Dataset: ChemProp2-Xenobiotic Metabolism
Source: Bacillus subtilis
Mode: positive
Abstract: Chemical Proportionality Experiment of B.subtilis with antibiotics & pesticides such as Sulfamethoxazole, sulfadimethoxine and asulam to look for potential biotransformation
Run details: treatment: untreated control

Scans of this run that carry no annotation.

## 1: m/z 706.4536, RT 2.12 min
74.0972	100
147.1857	14
158.8526	5
183.1621	47
185.1593	47
185.9127	5
189.1125	6
274.0832	5
351.2642	6
436.4203	6
516.4991	6
527.5739	6

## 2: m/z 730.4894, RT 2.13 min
74.0971	100
147.1858	14
183.1624	90
185.1594	17
292.2285	4

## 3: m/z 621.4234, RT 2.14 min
74.0971	100
147.1858	9
183.1625	50
185.1594	12

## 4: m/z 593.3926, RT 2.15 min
74.0971	100
85.0718	3
147.1859	12
183.1623	56
185.1596	15
223.2836	6
375.3378	4
435.4568	4

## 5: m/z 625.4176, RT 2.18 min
74.0971	100
147.1852	10
183.1622	24
185.1594	32
224.1946	3

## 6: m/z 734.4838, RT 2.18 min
74.0971	100
75.1004	3
147.1859	13
183.1625	43
185.1594	42
294.2262	4
303.3438	4

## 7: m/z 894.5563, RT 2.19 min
74.0971	90
135.9965	5
147.1857	13
183.1625	100
185.1592	37
219.1295	5
222.2022	5
352.8209	5
379.1934	4
401.2943	16
403.2906	21
499.6924	5
597.1141	5
764.6542	5

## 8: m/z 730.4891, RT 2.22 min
74.0971	100
147.1858	12
183.1624	84
185.1593	17
292.2288	5

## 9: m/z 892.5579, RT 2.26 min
74.0971	82
147.1851	11
182.1185	3
183.1624	100
185.1582	8
256.1835	4
292.2285	6
328.3785	4
401.2921	14
403.2903	12
495.4213	4
506.7136	4
528.7619	3
707.4496	4

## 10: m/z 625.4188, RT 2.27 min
74.0971	100
147.1852	7
183.1623	27
185.1593	42

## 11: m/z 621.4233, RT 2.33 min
74.0971	100
147.1858	10
183.1624	60
185.1593	14

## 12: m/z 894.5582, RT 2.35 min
74.0971	81
84.9347	3
147.1861	14
183.1624	100
185.1590	26
292.2264	7
294.2259	6
401.2927	13
403.2913	20
405.2890	5
482.5569	3

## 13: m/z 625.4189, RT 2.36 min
74.0971	100
147.1853	10
183.1626	24
185.1593	27
218.9393	11
303.3184	4

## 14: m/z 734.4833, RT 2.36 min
74.0971	100
147.1854	15
183.1625	48
185.1595	45
224.0926	3
294.2247	4

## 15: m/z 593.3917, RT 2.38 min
56.0048	6
67.0642	6
74.0970	100
95.1276	6
133.8761	5
147.1853	9
183.1629	63
303.3271	11
361.8222	7
369.6609	7

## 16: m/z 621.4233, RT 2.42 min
74.0971	100
147.1858	10
183.1624	55
185.1591	12

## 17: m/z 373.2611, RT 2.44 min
57.0705	8
74.0971	100
119.0711	5
170.0598	6
223.1072	15
267.1717	7

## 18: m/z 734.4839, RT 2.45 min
74.0971	100
147.1853	12
183.1624	47
184.1668	3
185.1593	47
294.2250	4

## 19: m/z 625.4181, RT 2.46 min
74.0971	100
147.1853	11
183.1625	24
185.1595	36
220.1930	7
220.2150	3

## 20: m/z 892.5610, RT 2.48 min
74.0971	77
98.0681	4
142.9099	3
142.9225	3
147.1851	16
183.1624	100
185.1596	15
216.8135	4
292.2278	10
294.2271	4
298.3156	4
350.3597	3
401.2951	27
403.2906	15

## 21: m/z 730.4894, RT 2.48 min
74.0971	100
147.1856	13
183.1623	82
185.1592	16
292.2283	4

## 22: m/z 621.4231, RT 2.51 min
74.0971	100
147.1857	11
183.1624	54
185.1594	13

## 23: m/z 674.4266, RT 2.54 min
74.0971	100
147.1851	13
183.1627	86
185.1594	11
345.4131	5
579.2148	5

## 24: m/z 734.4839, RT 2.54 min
74.0971	100
147.1856	12
183.1624	49
184.1653	4
185.1594	46

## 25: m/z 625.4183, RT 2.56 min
74.0971	100
147.1857	9
183.1627	25
185.1595	38
222.1151	5
222.1366	4

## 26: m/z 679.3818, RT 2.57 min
57.9531	4
74.0971	69
96.0787	9
132.0552	100
134.0525	22
183.1625	25
185.1597	8
205.1449	15
207.1427	5
223.8812	11
241.1212	15
243.1185	7
350.1869	13
352.1838	10

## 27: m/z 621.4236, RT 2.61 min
74.0971	100
147.1858	12
183.1624	56
185.1594	14

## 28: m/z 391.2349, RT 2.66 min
181.0972	38
248.1758	100
276.1707	14

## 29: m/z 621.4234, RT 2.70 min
74.0971	100
147.1858	10
183.1625	51
185.1594	12

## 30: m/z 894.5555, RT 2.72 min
74.0971	85
147.1865	18
183.1624	100
184.1674	5
185.1593	31
222.8397	4
292.2289	9
401.2949	19
403.2912	27
405.2889	7
436.2258	3
447.7775	3
548.4991	3
707.9686	4

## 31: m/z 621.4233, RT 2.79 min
74.0971	100
147.1858	9
183.1625	53
185.1596	13

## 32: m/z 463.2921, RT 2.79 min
57.0706	12
70.0655	6
74.0971	100
134.0527	6
188.1430	8
219.8510	18

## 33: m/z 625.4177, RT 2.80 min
74.0971	100
147.1855	7
183.1626	23
185.1592	35
218.1552	8
218.1812	5

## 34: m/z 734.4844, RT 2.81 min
74.0971	100
147.1857	16
183.1625	56
185.1596	58
294.2245	3

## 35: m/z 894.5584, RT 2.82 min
74.0971	73
146.0902	3
147.1857	17
183.1625	100
185.1600	27
292.2276	6
294.2252	6
303.3230	6
304.1089	3
401.2937	17
403.2900	21
506.3179	3
784.1026	3
831.6014	3

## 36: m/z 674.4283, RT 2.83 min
70.0810	5
74.0971	100
147.1855	12
183.1623	81
185.1596	14
253.1871	5
334.6938	5
521.6893	5
593.3884	4

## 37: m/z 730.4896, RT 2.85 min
74.0971	100
147.1857	15
183.1625	85
185.1595	17
292.2289	4

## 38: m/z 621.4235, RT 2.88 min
74.0971	100
147.1858	10
183.1625	45
185.1593	11

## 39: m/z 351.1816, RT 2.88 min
70.0658	13
74.0971	13
91.0548	19
147.8990	6
205.8636	7
222.7419	13
234.1243	7
240.1174	6
254.1283	18
305.1398	7
308.1265	13
333.1334	16
351.1808	100

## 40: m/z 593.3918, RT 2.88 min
62.8965	6
74.0971	100
100.0380	6
147.1864	11
183.1620	50
185.1587	8
217.9908	24
218.0164	13
303.3353	7

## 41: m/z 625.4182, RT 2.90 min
74.0971	100
147.1857	11
183.1622	29
184.1663	3
185.1595	44
224.8302	4

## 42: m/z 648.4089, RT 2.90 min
70.0658	40
74.0972	8
83.9558	3
86.0972	5
137.0349	13
149.0345	8
154.0614	4
205.0976	12
222.1240	54
229.1549	56
250.1182	7
314.8229	3
326.1638	4
326.2076	100

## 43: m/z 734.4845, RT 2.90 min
74.0970	100
147.1858	13
183.1624	53
185.1593	50
219.9686	5

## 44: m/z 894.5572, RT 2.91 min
74.0971	91
147.1857	13
183.1624	100
185.1595	33
199.9062	4
214.9321	4
218.1118	19
292.2286	6
294.2245	6
303.3183	5
401.2927	17
403.2907	21
498.4020	4

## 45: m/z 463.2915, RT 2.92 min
57.0706	11
70.0658	10
74.0971	100
104.8598	5
121.0929	5
134.0527	6
172.9563	5
188.1434	6
228.0901	5
284.3086	5
303.3254	13
307.0484	4
309.1605	7
442.9467	5

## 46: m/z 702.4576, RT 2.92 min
74.0971	100
80.0744	6
97.9989	6
120.0177	5
147.1853	14
183.1624	84
185.1589	22
282.0178	6
478.8242	6
615.2505	6

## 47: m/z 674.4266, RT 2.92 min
74.0971	100
134.0944	6
147.1859	12
183.1625	84
185.1595	17
223.2794	5
292.2272	5
303.3337	6

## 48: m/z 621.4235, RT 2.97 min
74.0971	100
147.1859	11
183.1625	51
185.1594	13

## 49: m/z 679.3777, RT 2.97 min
74.0971	54
96.0787	8
132.0553	100
134.0521	15
183.1620	22
205.1442	14
241.1216	10
243.1204	4
303.3246	4
350.1870	8
352.1859	7
545.4632	4
619.3247	5

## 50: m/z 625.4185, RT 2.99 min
70.0659	5
74.0971	100
147.1861	7
183.1626	21
185.1596	34
216.2357	4
503.1952	3
582.3560	3

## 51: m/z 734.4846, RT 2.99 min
74.0971	100
147.1854	14
183.1624	49
184.1658	4
185.1595	44
221.0672	3
292.2253	3
403.2910	4

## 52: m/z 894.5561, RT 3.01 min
63.9472	4
74.0971	82
92.0113	4
99.9848	4
147.1854	20
183.1623	100
185.1592	30
292.2278	8
294.2268	5
401.2939	13
403.2899	17

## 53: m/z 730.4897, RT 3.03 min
74.0971	100
147.1857	15
183.1624	81
185.1595	16
292.2280	5

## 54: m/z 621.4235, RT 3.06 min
74.0971	100
147.1858	10
183.1626	52
185.1595	13

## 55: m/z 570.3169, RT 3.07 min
74.0971	81
77.0606	7
96.0790	10
132.0551	100
134.0521	21
183.1625	13
197.1912	6
261.7260	6
303.3201	16

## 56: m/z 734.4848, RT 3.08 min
74.0971	100
75.1004	3
147.1853	13
183.1625	55
184.1661	5
185.1593	50
218.9233	10
294.2254	3

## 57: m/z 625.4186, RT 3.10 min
74.0971	100
75.1003	3
147.1858	9
183.1629	23
185.1595	34
220.8342	10
305.3618	3
384.7523	3

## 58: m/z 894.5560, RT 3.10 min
74.0971	80
147.1856	15
151.9726	4
183.1625	100
185.1599	38
292.2287	6
294.2248	9
303.3411	6
401.2921	14
403.2919	23
487.2035	4
657.8200	3

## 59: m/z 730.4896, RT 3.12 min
74.0971	100
147.1857	13
183.1625	82
185.1595	17
292.2286	4

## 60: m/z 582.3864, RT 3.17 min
70.0658	100
74.0972	17
156.1013	5
213.1225	4
229.1543	13
281.1504	17
326.2068	20
337.0813	3

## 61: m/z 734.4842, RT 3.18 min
74.0971	100
147.1860	13
183.1625	54
184.1658	4
185.1594	54
218.8093	4
218.8350	7
303.3438	3

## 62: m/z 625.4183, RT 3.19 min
74.0971	100
147.1854	8
183.1626	28
185.1591	38
221.8404	5

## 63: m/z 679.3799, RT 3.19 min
74.0970	68
96.0788	10
132.0552	100
134.0521	24
147.1854	5
183.1620	28
185.1590	5
196.9803	4
204.7868	6
205.1444	19
241.1208	10
243.1160	5
350.1862	7
352.1836	8

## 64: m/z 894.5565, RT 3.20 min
74.0971	74
147.1855	19
173.2231	4
183.1623	100
185.1595	32
266.3082	4
292.2277	7
303.3463	7
401.2961	19
403.2916	23

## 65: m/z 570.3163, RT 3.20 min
70.0656	8
74.0971	69
96.0787	15
132.0552	100
134.0519	21
134.0623	5
154.0018	5
183.1621	9
188.9988	5
205.1434	6
303.3290	8

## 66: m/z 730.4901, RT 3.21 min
74.0971	100
147.1857	13
183.1625	87
185.1595	16
292.2279	4

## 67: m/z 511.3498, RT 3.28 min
57.0707	18
70.0658	80
74.0971	100
136.9409	3
182.1174	44
183.1615	5
210.1126	49
229.1546	10
258.8003	4
279.1703	8
307.1649	18
438.6728	4

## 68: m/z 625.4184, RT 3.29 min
74.0971	100
75.1002	5
147.1857	10
183.1623	22
185.1595	28
207.8102	3
221.0696	5
517.1318	3

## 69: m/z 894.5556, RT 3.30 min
74.0971	100
147.1856	15
183.1624	93
185.1595	36
253.0444	6
292.2284	6
294.2254	6
303.3340	16
384.8210	5
401.2938	17
403.2897	18
476.9269	6
712.8281	6

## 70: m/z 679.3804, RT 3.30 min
69.0517	5
74.0972	66
96.0788	10
132.0554	100
134.0520	18
183.1627	30
183.9892	6
185.1607	6
205.1442	23
241.1207	12
243.1171	8
325.8385	5
350.1864	7
352.1838	8

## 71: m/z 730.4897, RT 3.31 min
74.0971	100
147.1858	11
183.1626	85
185.1596	16
292.2277	4

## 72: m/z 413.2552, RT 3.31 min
57.0707	10
74.0971	100
148.0759	93
295.1442	20
323.1399	3

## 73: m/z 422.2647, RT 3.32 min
57.0707	13
61.0896	5
74.0971	100
253.8940	5
303.3132	10
303.3485	10
306.0825	5

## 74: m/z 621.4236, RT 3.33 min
74.0971	100
147.1858	9
183.1624	48
185.1595	11

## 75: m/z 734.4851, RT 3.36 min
74.0971	100
147.1859	14
183.1626	58
184.1651	4
185.1595	57
294.2247	4
303.3190	3

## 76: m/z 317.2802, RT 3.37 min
57.0706	9
74.0971	100
129.0703	4
185.0715	5
186.0553	20
189.0550	9
220.2328	15
252.7216	4
273.0077	9

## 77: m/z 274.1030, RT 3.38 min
62.9825	44
77.9693	6
144.0443	19
145.0476	16
162.0504	12
202.1177	17
271.7873	8
274.1014	100

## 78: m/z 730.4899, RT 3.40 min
74.0971	100
147.1857	14
183.1625	88
185.1596	16
292.2285	4

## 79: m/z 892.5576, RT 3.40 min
74.0971	71
86.9060	4
147.1853	11
149.9274	4
183.1624	100
185.1591	18
401.2934	23
403.2893	16
746.0879	6
761.4165	5
798.1229	5

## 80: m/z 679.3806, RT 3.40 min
74.0971	65
96.0786	9
105.8585	5
132.0553	100
134.0524	21
183.1625	20
185.1594	8
205.1448	20
241.1204	16
260.9597	5
350.1887	9
352.1839	6
478.4057	5

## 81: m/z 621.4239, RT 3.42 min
74.0971	100
147.1858	11
183.1625	52
185.1594	10

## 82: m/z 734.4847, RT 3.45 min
74.0971	100
75.1005	5
101.9692	3
147.1855	14
177.9158	3
183.1625	47
185.1594	45
303.3412	5
564.3709	4

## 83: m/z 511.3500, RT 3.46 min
57.0706	19
70.0658	94
74.0971	100
75.1005	4
85.0657	5
116.0709	57
182.1178	73
210.1125	74
217.8424	16
229.1550	12
279.1712	6
295.2023	5
303.3483	4
307.1646	16

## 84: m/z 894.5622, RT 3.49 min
74.0972	72
102.9860	4
147.1857	17
183.1625	100
185.1596	27
292.2273	6
303.3374	6
401.2927	9
403.2928	22
407.2186	4
426.1263	4

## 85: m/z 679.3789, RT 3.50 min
53.9177	5
74.0970	55
96.0787	10
132.0553	100
134.0525	25
139.1697	4
147.1862	5
183.1621	24
185.1596	7
205.1447	18
241.1201	12
243.1171	5
350.1870	10
352.1829	6

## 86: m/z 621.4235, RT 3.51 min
70.0658	9
74.0971	100
147.1857	10
183.1624	43
185.1596	11

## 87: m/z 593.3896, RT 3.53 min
65.9304	5
74.0971	30
147.1852	5
183.1621	13
220.2583	6
283.1229	4
395.1204	4
593.3865	100

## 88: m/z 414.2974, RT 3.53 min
57.0707	9
70.0660	13
74.0971	100

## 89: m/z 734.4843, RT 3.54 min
57.0708	4
74.0971	100
75.1001	4
147.1862	13
183.1625	52
185.1596	54

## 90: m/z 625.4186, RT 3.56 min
56.8961	3
70.0655	3
74.0971	100
147.1854	7
168.2012	3
183.1623	21
183.9759	3
185.1592	41
192.0088	3
217.2218	29
229.8726	3
303.3106	4
303.3423	5

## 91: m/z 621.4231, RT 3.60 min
74.0971	100
147.1856	10
183.1624	51
185.1594	10
